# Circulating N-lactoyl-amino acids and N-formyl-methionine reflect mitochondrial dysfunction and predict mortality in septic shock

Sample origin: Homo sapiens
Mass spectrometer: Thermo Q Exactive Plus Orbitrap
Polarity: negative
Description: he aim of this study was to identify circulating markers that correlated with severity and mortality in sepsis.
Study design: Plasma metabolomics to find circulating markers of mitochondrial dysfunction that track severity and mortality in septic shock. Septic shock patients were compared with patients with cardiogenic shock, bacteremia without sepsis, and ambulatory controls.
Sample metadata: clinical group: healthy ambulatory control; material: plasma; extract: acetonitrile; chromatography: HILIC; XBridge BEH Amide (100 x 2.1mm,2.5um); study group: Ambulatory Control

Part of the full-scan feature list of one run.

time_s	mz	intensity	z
142	293.971	8.1e4	-
142	306.074	6.4e4	-
142	566.384	4.9e4	-
142	669.389	4.9e4	-
142	535.316	4.4e4	-
142	180.013	4.2e4	-
142	298.020	3.0e4	-
142	259.130	3.0e4	-
143	204.067	5.3e5	-
143	119.050	4.9e5	-
143	139.051	4.7e4	-
143	434.132	3.7e4	-
143	309.055	3.2e4	-
145	194.037	3.2e5	1
145	156.991	2.9e5	-
145	194.058	9.7e4	-
145	194.064	4.1e4	-
145	376.104	3.4e4	-
145	118.030	3.1e4	-
146	74.025	9.6e4	-
146	540.366	7.5e4	-
146	85.066	3.5e4	-
146	498.263	3.4e4	-
146	276.049	3.3e4	-
146	431.218	3.1e4	-
146	197.053	3.0e4	-
147	478.295	2.6e5	1
147	279.024	1.7e5	-
147	411.081	1.1e5	-
147	257.042	6.9e4	-
147	491.240	3.7e4	-
148	216.028	2.6e5	1
148	252.005	5.7e4	-
148	298.031	3.5e4	-
148	143.021	2.9e4	-
151	172.958	6.7e5	-
151	194.039	3.0e5	-
151	194.135	2.0e5	-
151	526.315	1.6e5	1
151	169.124	1.3e5	-
151	145.014	9.5e4	-
151	256.059	4.4e4	-
151	120.054	4.1e4	-
151	196.038	4.0e4	-
152	476.279	6.3e5	1
152	145.051	3.3e5	-
152	293.034	2.3e5	1
152	512.269	1.8e5	1
152	141.019	1.7e5	-
152	163.040	1.4e5	-
152	224.057	1.4e5	-
152	194.138	1.3e5	-
152	153.019	1.1e5	-
152	263.044	9.5e4	-
152	287.612	7.5e4	-
152	256.628	7.0e4	-
152	100.986	6.9e4	-
152	182.989	6.0e4	-
152	71.050	5.8e4	-
152	164.002	5.8e4	-
152	128.072	5.2e4	-
152	187.007	4.9e4	-
152	187.024	4.5e4	-
152	225.077	4.5e4	-
152	153.056	3.7e4	-
153	258.044	5.6e5	1
153	452.279	4.6e5	1
153	236.093	3.4e5	1
153	349.168	2.3e5	2
153	176.984	2.2e5	-
153	471.243	2.0e5	1
153	143.071	1.5e5	-
153	227.068	1.4e5	-
153	469.227	1.3e5	-
153	218.031	1.3e5	-
153	199.098	1.3e5	-
153	328.162	1.2e5	2
153	179.038	1.1e5	-
153	255.125	7.6e4	-
153	184.000	7.6e4	-
153	203.129	7.4e4	-
153	285.207	7.1e4	-
153	166.984	6.9e4	-
153	202.055	6.8e4	-
153	175.985	6.6e4	-
153	166.051	6.6e4	-
153	205.070	6.4e4	-
153	379.190	6.3e4	-
153	175.098	6.3e4	-
153	168.067	6.0e4	-
153	207.103	5.5e4	-
153	319.192	5.0e4	-
153	223.020	5.0e4	-
153	161.082	4.8e4	-
153	166.039	4.6e4	-
153	277.156	4.4e4	-
153	537.251	4.4e4	-
153	311.223	4.1e4	-
153	190.051	4.0e4	-
153	196.062	4.0e4	-
